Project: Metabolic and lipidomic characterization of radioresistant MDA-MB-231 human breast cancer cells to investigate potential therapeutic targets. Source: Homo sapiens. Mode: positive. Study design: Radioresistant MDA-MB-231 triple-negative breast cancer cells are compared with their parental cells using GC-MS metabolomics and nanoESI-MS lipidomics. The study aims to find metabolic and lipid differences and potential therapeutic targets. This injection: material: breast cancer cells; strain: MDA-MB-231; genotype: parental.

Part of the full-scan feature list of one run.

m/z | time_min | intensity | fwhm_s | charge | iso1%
818.0 | 0.34 | 2.9e4 | 6 | - | -
985.3 | 0.34 | 2.7e4 | 4 | - | -
704.7 | 0.34 | 2.6e4 | 5 | - | -
833.2 | 0.34 | 2.2e4 | 3 | - | -
677.1 | 0.34 | 1.8e4 | 7 | - | -
592.6 | 0.34 | 2.3e4 | 7 | - | -
612.2 | 0.34 | 2.3e4 | 3 | 1 | 59
684.1 | 0.34 | 2.3e4 | 6 | - | -
1042.6 | 0.34 | 2.0e4 | 2 | - | -
1169.2 | 0.34 | 1.9e4 | 8 | 1 | 80
775.3 | 0.34 | 2.0e4 | 2 | - | -
719.2 | 0.34 | 1.8e4 | 5 | - | -
1028.6 | 0.35 | 1.9e4 | 1 | - | -
600.8 | 0.35 | 1.8e4 | 2 | - | -
703.1 | 0.35 | 1.8e4 | 4 | - | -
800.1 | 0.35 | 3.4e4 | 3 | - | -
1036.1 | 0.35 | 2.7e4 | 5 | - | -
770.5 | 0.35 | 2.4e4 | 2 | - | -
575.8 | 0.35 | 2.0e4 | 7 | - | -
823.6 | 0.35 | 2.0e4 | 2 | - | -
606.5 | 0.35 | 1.9e4 | 3 | - | -
1063.5 | 0.35 | 1.7e4 | 2 | - | -
734.5 | 0.35 | 3.5e4 | 8 | 1 | 65
610.6 | 0.35 | 3.4e4 | 27 | - | -
585.1 | 0.35 | 2.6e4 | 9 | - | -
611.5 | 0.35 | 2.3e4 | 7 | - | -
687.0 | 0.35 | 2.0e4 | 4 | - | -
762.2 | 0.35 | 2.5e4 | 3 | 1 | 71
784.1 | 0.35 | 2.5e4 | 1 | - | -
798.1 | 0.35 | 2.3e4 | 15 | - | -
824.0 | 0.35 | 2.2e4 | 6 | - | -
1037.0 | 0.35 | 2.4e4 | 2 | - | -
639.5 | 0.35 | 1.7e4 | 5 | - | -
1169.7 | 0.35 | 1.7e4 | 2 | - | -
782.5 | 0.36 | 3.4e4 | 4 | - | -
1009.8 | 0.36 | 2.9e4 | 4 | - | -
804.9 | 0.36 | 2.8e4 | 6 | - | -
537.2 | 0.36 | 2.7e4 | 4 | - | -
750.4 | 0.36 | 1.7e4 | 5 | - | -
562.8 | 0.36 | 3.4e4 | 2 | - | -
820.5 | 0.36 | 3.2e4 | 1 | - | -
817.1 | 0.36 | 2.9e4 | 5 | - | -
817.6 | 0.36 | 2.8e4 | 4 | - | -
810.7 | 0.36 | 2.4e4 | 8 | - | -
1042.4 | 0.36 | 2.2e4 | 11 | 1 | 87
688.1 | 0.36 | 2.2e4 | 3 | 1 | 47
763.5 | 0.36 | 1.9e4 | 3 | - | -
895.7 | 0.36 | 3.4e4 | 11 | - | -
822.0 | 0.36 | 2.4e4 | 6 | - | -
735.5 | 0.36 | 2.3e4 | 6 | - | -
783.9 | 0.36 | 2.0e4 | 4 | - | -
718.8 | 0.36 | 1.9e4 | 1 | - | -
522.5 | 0.36 | 1.9e4 | 7 | - | -
561.3 | 0.36 | 1.9e4 | 1 | - | -
537.2 | 0.36 | 1.8e4 | 7 | - | -
641.1 | 0.36 | 1.7e4 | 5 | - | -
808.6 | 0.36 | 2.7e4 | 6 | - | -
707.6 | 0.36 | 2.1e4 | 2 | - | -
986.8 | 0.36 | 2.1e4 | 1 | - | -
797.8 | 0.36 | 2.0e4 | 4 | - | -
625.2 | 0.36 | 2.0e4 | 2 | - | -
670.6 | 0.36 | 1.8e4 | 6 | - | -
706.5 | 0.36 | 2.9e4 | 6 | - | -
704.5 | 0.36 | 2.5e4 | 11 | - | -
1039.3 | 0.36 | 2.3e4 | 8 | 1 | 64
1034.7 | 0.36 | 1.9e4 | 7 | - | -
1168.8 | 0.36 | 1.8e4 | 4 | - | -
834.8 | 0.36 | 1.8e4 | 4 | - | -
1055.8 | 0.36 | 1.7e4 | 4 | - | -
610.7 | 0.37 | 3.5e4 | 2 | - | -
782.6 | 0.37 | 3.1e4 | 2 | - | -
1014.6 | 0.37 | 2.4e4 | 1 | - | -
784.2 | 0.37 | 2.4e4 | 2 | - | -
721.6 | 0.37 | 2.3e4 | 1 | - | -
768.8 | 0.37 | 1.9e4 | 1 | - | -
762.5 | 0.37 | 3.1e4 | 6 | - | -
585.2 | 0.37 | 2.6e4 | 10 | - | -
686.1 | 0.37 | 1.9e4 | 5 | - | -
599.1 | 0.37 | 1.9e4 | 3 | - | -
792.3 | 0.37 | 1.7e4 | 6 | - | -
1043.5 | 0.37 | 1.7e4 | 1 | 1 | 79
822.8 | 0.37 | 1.7e4 | 2 | - | -
746.3 | 0.37 | 2.4e4 | 1 | - | -
744.6 | 0.37 | 2.2e4 | 5 | 1 | 54
809.6 | 0.37 | 2.1e4 | 1 | - | -
680.1 | 0.37 | 2.0e4 | 2 | - | -
561.4 | 0.37 | 1.8e4 | 1 | 1 | 55
818.0 | 0.37 | 3.3e4 | 10 | - | -
832.7 | 0.37 | 2.5e4 | 12 | - | -
795.5 | 0.37 | 2.1e4 | 6 | - | -
821.5 | 0.37 | 2.0e4 | 3 | - | -
777.2 | 0.37 | 1.8e4 | 6 | - | -
768.5 | 0.37 | 3.6e4 | 2 | 1 | 49
564.0 | 0.37 | 2.8e4 | 5 | - | -
609.3 | 0.37 | 2.6e4 | 8 | - | -
1033.6 | 0.37 | 1.9e4 | 3 | - | -
641.1 | 0.37 | 1.7e4 | 7 | - | -
1014.2 | 0.38 | 3.1e4 | 7 | - | -
592.9 | 0.38 | 2.8e4 | 7 | - | -
986.5 | 0.38 | 2.5e4 | 3 | - | -
564.6 | 0.38 | 2.3e4 | 2 | - | -
822.1 | 0.38 | 1.8e4 | 3 | - | -
630.8 | 0.38 | 1.7e4 | 2 | - | -
733.8 | 0.38 | 2.4e4 | 1 | - | -
577.1 | 0.38 | 2.3e4 | 1 | - | -
834.3 | 0.38 | 2.1e4 | 14 | - | -
719.8 | 0.38 | 2.1e4 | 2 | - | -
824.3 | 0.38 | 2.0e4 | 19 | - | -
523.0 | 0.38 | 2.0e4 | 5 | - | -
522.6 | 0.38 | 1.9e4 | 1 | - | -
580.2 | 0.38 | 1.8e4 | 4 | - | -
780.5 | 0.38 | 1.8e4 | 3 | - | -
812.6 | 0.38 | 1.7e4 | 8 | - | -
762.0 | 0.38 | 3.3e4 | 1 | - | -
720.7 | 0.38 | 3.2e4 | 3 | - | -
598.4 | 0.38 | 2.3e4 | 7 | - | -
625.1 | 0.38 | 2.1e4 | 27 | - | -
616.6 | 0.38 | 1.8e4 | 12 | - | -
610.0 | 0.38 | 2.8e4 | 9 | - | -
822.5 | 0.38 | 2.2e4 | 8 | - | -
895.1 | 0.38 | 3.1e4 | 6 | - | -
703.5 | 0.38 | 2.5e4 | 3 | - | -
794.7 | 0.38 | 2.4e4 | 4 | - | -
780.7 | 0.38 | 2.0e4 | 4 | - | -
805.0 | 0.39 | 2.7e4 | 3 | - | -
733.1 | 0.39 | 2.5e4 | 2 | - | -
757.9 | 0.39 | 2.3e4 | 4 | - | -
815.6 | 0.39 | 2.3e4 | 6 | - | -
748.5 | 0.39 | 2.3e4 | 11 | - | -
532.3 | 0.39 | 3.6e4 | 1 | 1 | 47
762.4 | 0.39 | 3.4e4 | 5 | 1 | 44
796.7 | 0.39 | 2.6e4 | 11 | - | -
798.9 | 0.39 | 2.3e4 | 5 | - | -
748.6 | 0.39 | 2.2e4 | 6 | - | -
811.5 | 0.39 | 2.2e4 | 5 | - | -
775.7 | 0.39 | 2.2e4 | 5 | - | -
772.7 | 0.39 | 2.1e4 | 9 | - | -
897.1 | 0.39 | 2.1e4 | 5 | - | -
613.1 | 0.39 | 2.4e4 | 3 | 1 | 42
575.7 | 0.39 | 2.1e4 | 5 | - | -
945.1 | 0.39 | 1.8e4 | 5 | - | -
705.5 | 0.39 | 1.7e4 | 2 | - | -
508.7 | 0.39 | 2.5e4 | 4 | - | -
768.7 | 0.39 | 2.4e4 | 2 | - | -
1168.2 | 0.39 | 2.1e4 | 2 | - | -
773.3 | 0.39 | 2.0e4 | 10 | - | -
1034.0 | 0.39 | 1.9e4 | 6 | - | -
843.0 | 0.39 | 1.8e4 | 2 | - | -
600.9 | 0.39 | 1.7e4 | 5 | - | -
897.3 | 0.39 | 1.7e4 | 4 | - | -
532.2 | 0.39 | 3.1e4 | 5 | - | -
808.7 | 0.39 | 2.9e4 | 3 | - | -
783.5 | 0.39 | 2.7e4 | 6 | - | -
1033.4 | 0.39 | 2.5e4 | 5 | - | -
827.6 | 0.39 | 1.9e4 | 1 | 1 | 75
1072.0 | 0.39 | 1.9e4 | 2 | - | -
1041.6 | 0.39 | 1.9e4 | 8 | 1 | 93
793.4 | 0.39 | 1.7e4 | 4 | - | -
639.4 | 0.39 | 1.7e4 | 1 | - | -
535.2 | 0.40 | 2.0e4 | 4 | - | -
754.5 | 0.40 | 2.0e4 | 5 | - | -
600.4 | 0.40 | 2.0e4 | 5 | - | -
687.3 | 0.40 | 1.8e4 | 1 | - | -
707.5 | 0.40 | 1.7e4 | 4 | - | -
733.5 | 0.40 | 3.6e4 | 6 | - | -
759.6 | 0.40 | 3.3e4 | 9 | - | -
730.5 | 0.40 | 2.6e4 | 4 | 1 | 51
748.7 | 0.40 | 2.1e4 | 3 | - | -
523.2 | 0.40 | 1.9e4 | 5 | - | -
591.2 | 0.40 | 1.8e4 | 8 | - | -
774.0 | 0.40 | 1.8e4 | 9 | - | -
838.5 | 0.40 | 1.8e4 | 1 | - | -
733.9 | 0.40 | 2.5e4 | 1 | - | -
823.1 | 0.40 | 2.3e4 | 10 | - | -
579.8 | 0.40 | 2.3e4 | 8 | - | -
627.3 | 0.40 | 2.0e4 | 5 | 1 | 61
680.0 | 0.40 | 1.7e4 | 6 | - | -
1035.6 | 0.40 | 2.8e4 | 20 | - | -
800.2 | 0.40 | 3.2e4 | 2 | - | -
1009.1 | 0.40 | 3.2e4 | 2 | - | -
721.4 | 0.40 | 2.4e4 | 8 | - | -
579.8 | 0.40 | 2.2e4 | 5 | - | -
599.0 | 0.40 | 2.0e4 | 2 | - | -
565.2 | 0.40 | 1.9e4 | 7 | - | -
833.3 | 0.40 | 1.8e4 | 2 | - | -
610.7 | 0.41 | 3.4e4 | 13 | - | -
592.8 | 0.41 | 2.7e4 | 11 | - | -
684.1 | 0.41 | 2.4e4 | 3 | - | -
612.9 | 0.41 | 2.1e4 | 8 | - | -
796.7 | 0.41 | 3.0e4 | 5 | - | -
703.5 | 0.41 | 2.6e4 | 6 | - | -
590.8 | 0.41 | 1.8e4 | 17 | - | -
720.0 | 0.41 | 2.5e4 | 2 | - | -
1034.2 | 0.41 | 2.3e4 | 10 | 1 | 91
826.1 | 0.41 | 1.9e4 | 12 | 1 | 81
594.4 | 0.41 | 3.3e4 | 4 | - | -
762.1 | 0.41 | 2.9e4 | 1 | - | -
986.1 | 0.41 | 2.7e4 | 1 | - | -
704.5 | 0.41 | 2.3e4 | 5 | 1 | 69
677.0 | 0.41 | 2.0e4 | 18 | - | -
835.8 | 0.41 | 1.7e4 | 3 | 1 | 60
809.7 | 0.41 | 1.7e4 | 2 | - | -
818.0 | 0.42 | 2.6e4 | 1 | - | -
794.5 | 0.42 | 2.3e4 | 7 | - | -
615.0 | 0.42 | 2.2e4 | 11 | - | -
685.2 | 0.42 | 2.1e4 | 7 | - | -
768.3 | 0.42 | 2.1e4 | 7 | - | -
790.5 | 0.42 | 2.5e4 | 8 | - | -
1037.0 | 0.42 | 2.2e4 | 4 | - | -
1043.0 | 0.42 | 1.7e4 | 3 | - | -
532.1 | 0.42 | 3.6e4 | 6 | - | -
564.3 | 0.42 | 3.0e4 | 14 | 1 | 38
812.4 | 0.42 | 2.2e4 | 5 | - | -
833.9 | 0.42 | 2.1e4 | 22 | - | -
796.2 | 0.42 | 1.8e4 | 2 | - | -
686.2 | 0.42 | 2.8e4 | 3 | 1 | 66
684.0 | 0.42 | 2.3e4 | 2 | - | -
595.5 | 0.42 | 2.2e4 | 2 | - | -
687.7 | 0.42 | 1.8e4 | 2 | - | -
831.3 | 0.42 | 2.2e4 | 10 | - | -
1008.7 | 0.42 | 2.2e4 | 4 | - | -
810.2 | 0.42 | 2.1e4 | 2 | - | -
832.8 | 0.43 | 2.3e4 | 4 | - | -
824.7 | 0.43 | 2.2e4 | 5 | - | -
798.7 | 0.43 | 2.1e4 | 9 | - | -
798.5 | 0.43 | 2.0e4 | 6 | - | -
1088.7 | 0.43 | 1.9e4 | 1 | - | -
792.6 | 0.43 | 1.7e4 | 1 | - | -
1051.9 | 0.43 | 1.7e4 | 1 | - | -
576.8 | 0.43 | 2.6e4 | 15 | - | -
719.6 | 0.43 | 2.2e4 | 6 | - | -
808.9 | 0.43 | 2.0e4 | 2 | - | -
895.5 | 0.43 | 3.0e4 | 5 | - | -
1037.3 | 0.43 | 2.3e4 | 5 | - | -
792.4 | 0.43 | 2.1e4 | 11 | - | -
986.1 | 0.43 | 2.1e4 | 10 | - | -
682.5 | 0.43 | 2.1e4 | 1 | - | -
826.2 | 0.43 | 1.9e4 | 6 | - | -
757.7 | 0.43 | 1.8e4 | 3 | - | -
585.2 | 0.43 | 2.6e4 | 5 | - | -
686.1 | 0.43 | 2.5e4 | 6 | 1 | 60
612.1 | 0.43 | 2.4e4 | 2 | - | -
750.4 | 0.43 | 2.1e4 | 4 | - | -
815.8 | 0.43 | 2.1e4 | 2 | - | -
795.7 | 0.43 | 2.8e4 | 2 | - | -
744.5 | 0.43 | 2.0e4 | 4 | - | -
608.8 | 0.44 | 2.8e4 | 8 | - | -
614.4 | 0.44 | 2.7e4 | 2 | - | -
944.0 | 0.44 | 2.1e4 | 11 | - | -
797.6 | 0.44 | 2.0e4 | 3 | - | -
592.6 | 0.44 | 2.0e4 | 2 | - | -
734.0 | 0.44 | 2.0e4 | 1 | - | -
835.5 | 0.44 | 1.9e4 | 2 | - | -
894.8 | 0.44 | 1.9e4 | 3 | - | -
775.6 | 0.44 | 1.9e4 | 4 | - | -
906.1 | 0.44 | 1.8e4 | 2 | - | -
841.9 | 0.44 | 1.7e4 | 4 | - | -
782.6 | 0.44 | 2.9e4 | 5 | - | -
896.6 | 0.44 | 2.4e4 | 10 | - | -
609.5 | 0.44 | 2.3e4 | 2 | - | -
1034.5 | 0.44 | 2.1e4 | 7 | - | -
611.6 | 0.44 | 2.0e4 | 2 | - | -
735.7 | 0.44 | 1.9e4 | 1 | - | -
759.6 | 0.44 | 3.5e4 | 4 | - | -
816.5 | 0.44 | 2.8e4 | 16 | - | -
614.7 | 0.44 | 2.1e4 | 17 | - | -
770.7 | 0.44 | 2.2e4 | 3 | - | -
626.8 | 0.44 | 2.1e4 | 6 | - | -
806.4 | 0.44 | 2.0e4 | 8 | 1 | 53
945.0 | 0.44 | 1.8e4 | 5 | - | -
821.7 | 0.44 | 1.8e4 | 3 | - | -
625.9 | 0.44 | 1.7e4 | 2 | - | -
774.5 | 0.44 | 2.4e4 | 7 | - | -
579.3 | 0.44 | 2.4e4 | 3 | - | -
811.6 | 0.44 | 2.1e4 | 7 | - | -
1039.9 | 0.44 | 1.9e4 | 7 | - | -
780.6 | 0.45 | 2.4e4 | 6 | - | -
783.7 | 0.45 | 2.4e4 | 12 | - | -
707.7 | 0.45 | 1.9e4 | 4 | - | -
799.6 | 0.45 | 2.7e4 | 6 | - | -
508.8 | 0.45 | 2.3e4 | 1 | - | -
531.8 | 0.45 | 2.2e4 | 3 | - | -
811.4 | 0.45 | 2.0e4 | 8 | - | -
735.0 | 0.45 | 1.9e4 | 1 | - | -
676.3 | 0.45 | 1.8e4 | 0 | - | -
828.1 | 0.45 | 1.8e4 | 5 | - | -
794.1 | 0.45 | 1.7e4 | 3 | - | -
1078.6 | 0.45 | 1.7e4 | 2 | - | -
671.3 | 0.45 | 1.7e4 | 2 | - | -
808.6 | 0.45 | 3.1e4 | 9 | - | -
784.1 | 0.45 | 2.6e4 | 6 | - | -
810.4 | 0.45 | 2.4e4 | 9 | - | -
1008.9 | 0.45 | 2.1e4 | 1 | - | -
796.0 | 0.45 | 2.0e4 | 10 | - | -
986.2 | 0.45 | 2.0e4 | 2 | - | -
639.8 | 0.45 | 1.8e4 | 2 | - | -
1169.3 | 0.45 | 1.8e4 | 4 | - | -
607.2 | 0.45 | 1.7e4 | 2 | - | -
895.8 | 0.45 | 3.2e4 | 7 | - | -
808.4 | 0.45 | 2.6e4 | 7 | - | -
1036.8 | 0.45 | 2.4e4 | 13 | 1 | 87
824.2 | 0.45 | 2.3e4 | 3 | - | -
799.4 | 0.45 | 2.3e4 | 5 | - | -
776.0 | 0.45 | 2.2e4 | 2 | - | -
733.2 | 0.45 | 2.1e4 | 1 | - | -
1070.1 | 0.45 | 2.0e4 | 5 | - | -
564.9 | 0.45 | 2.0e4 | 2 | - | -
538.2 | 0.45 | 1.7e4 | 5 | - | -
831.5 | 0.45 | 1.7e4 | 11 | - | -
668.2 | 0.45 | 2.6e4 | 2 | - | -
783.5 | 0.46 | 2.6e4 | 6 | - | -
1168.3 | 0.46 | 2.3e4 | 5 | - | -
1071.7 | 0.46 | 2.1e4 | 9 | - | -
836.6 | 0.46 | 2.0e4 | 3 | - | -
754.6 | 0.46 | 1.8e4 | 5 | - | -
533.2 | 0.46 | 1.7e4 | 4 | - | -
1039.3 | 0.46 | 2.5e4 | 2 | - | -
627.2 | 0.46 | 2.1e4 | 6 | 1 | 63
756.5 | 0.46 | 2.0e4 | 11 | - | -
791.2 | 0.46 | 1.8e4 | 3 | - | -
772.9 | 0.46 | 1.7e4 | 3 | - | -
733.8 | 0.46 | 3.5e4 | 5 | - | -
782.7 | 0.46 | 3.1e4 | 3 | - | -
807.5 | 0.46 | 2.0e4 | 9 | - | -
718.4 | 0.46 | 3.3e4 | 3 | 1 | 60
768.4 | 0.46 | 3.0e4 | 7 | - | -
1037.0 | 0.46 | 2.4e4 | 1 | - | -
1030.6 | 0.46 | 2.0e4 | 1 | - | -
598.9 | 0.46 | 1.8e4 | 3 | - | -
824.8 | 0.46 | 1.7e4 | 1 | - | -
1014.4 | 0.46 | 3.0e4 | 2 | 1 | 50
757.8 | 0.46 | 2.5e4 | 4 | - | -
833.1 | 0.46 | 2.5e4 | 10 | - | -
606.8 | 0.46 | 2.0e4 | 3 | - | -
1070.1 | 0.46 | 2.0e4 | 2 | - | -
1155.5 | 0.46 | 1.9e4 | 3 | - | -
828.3 | 0.46 | 1.7e4 | 5 | - | -
804.8 | 0.47 | 2.7e4 | 3 | - | -
798.1 | 0.47 | 2.2e4 | 11 | - | -
537.2 | 0.47 | 2.1e4 | 11 | - | -
759.4 | 0.47 | 3.6e4 | 18 | - | -
611.0 | 0.47 | 3.5e4 | 7 | - | -
684.1 | 0.47 | 2.7e4 | 4 | - | -
769.5 | 0.47 | 2.2e4 | 6 | - | -
835.1 | 0.47 | 2.1e4 | 5 | 1 | 79
959.8 | 0.47 | 2.0e4 | 3 | - | -
1086.0 | 0.47 | 1.9e4 | 3 | - | -
792.6 | 0.47 | 1.8e4 | 1 | - | -
813.5 | 0.47 | 1.8e4 | 11 | - | -
747.8 | 0.47 | 1.8e4 | 6 | - | -
720.8 | 0.47 | 2.9e4 | 2 | - | -
810.5 | 0.47 | 2.8e4 | 8 | - | -
763.5 | 0.47 | 2.0e4 | 3 | - | -
642.2 | 0.47 | 1.9e4 | 2 | - | -
826.2 | 0.47 | 1.9e4 | 1 | - | -
775.1 | 0.47 | 1.9e4 | 2 | - | -
706.3 | 0.47 | 2.8e4 | 1 | - | -
797.5 | 0.47 | 2.0e4 | 12 | - | -
598.6 | 0.47 | 1.8e4 | 5 | - | -
985.3 | 0.47 | 2.5e4 | 11 | 1 | 85
677.0 | 0.47 | 2.0e4 | 3 | - | -
535.1 | 0.47 | 1.7e4 | 8 | - | -
598.6 | 0.48 | 2.0e4 | 11 | - | -
1042.7 | 0.48 | 1.7e4 | 2 | - | -
633.1 | 0.48 | 1.7e4 | 1 | - | -
747.5 | 0.48 | 2.4e4 | 5 | - | -
1036.8 | 0.48 | 1.9e4 | 2 | 1 | 97
986.4 | 0.48 | 1.8e4 | 2 | - | -
733.5 | 0.48 | 3.4e4 | 1 | - | -
1014.4 | 0.48 | 3.1e4 | 6 | - | -
730.6 | 0.48 | 2.1e4 | 4 | - | -
1057.7 | 0.48 | 2.0e4 | 6 | - | -
625.1 | 0.48 | 1.9e4 | 7 | - | -
576.6 | 0.48 | 3.4e4 | 12 | - | -
704.5 | 0.48 | 3.0e4 | 5 | 1 | 58
641.0 | 0.48 | 1.8e4 | 4 | - | -
625.5 | 0.48 | 2.2e4 | 3 | - | -
780.4 | 0.48 | 2.2e4 | 2 | - | -
504.6 | 0.48 | 2.1e4 | 4 | - | -
840.8 | 0.48 | 2.0e4 | 3 | - | -
792.7 | 0.48 | 1.8e4 | 4 | - | -
791.2 | 0.48 | 1.8e4 | 1 | - | -
832.6 | 0.49 | 3.2e4 | 6 | 1 | 58
895.4 | 0.49 | 2.6e4 | 3 | - | -
792.4 | 0.49 | 1.8e4 | 3 | - | -
616.8 | 0.49 | 1.8e4 | 11 | - | -
578.3 | 0.49 | 3.4e4 | 6 | - | -
1168.5 | 0.49 | 2.5e4 | 5 | 1 | 77
823.3 | 0.49 | 2.4e4 | 6 | 1 | 59
508.6 | 0.49 | 2.4e4 | 8 | - | -
1070.5 | 0.49 | 2.1e4 | 6 | - | -
826.8 | 0.49 | 1.9e4 | 2 | - | -
707.6 | 0.49 | 1.8e4 | 5 | - | -
640.5 | 0.49 | 1.7e4 | 4 | - | -
820.5 | 0.49 | 3.1e4 | 8 | - | -
593.0 | 0.49 | 2.9e4 | 9 | - | -
833.2 | 0.49 | 2.6e4 | 11 | - | -
721.5 | 0.49 | 2.2e4 | 9 | - | -
626.8 | 0.49 | 2.1e4 | 11 | - | -
797.7 | 0.49 | 1.9e4 | 3 | - | -
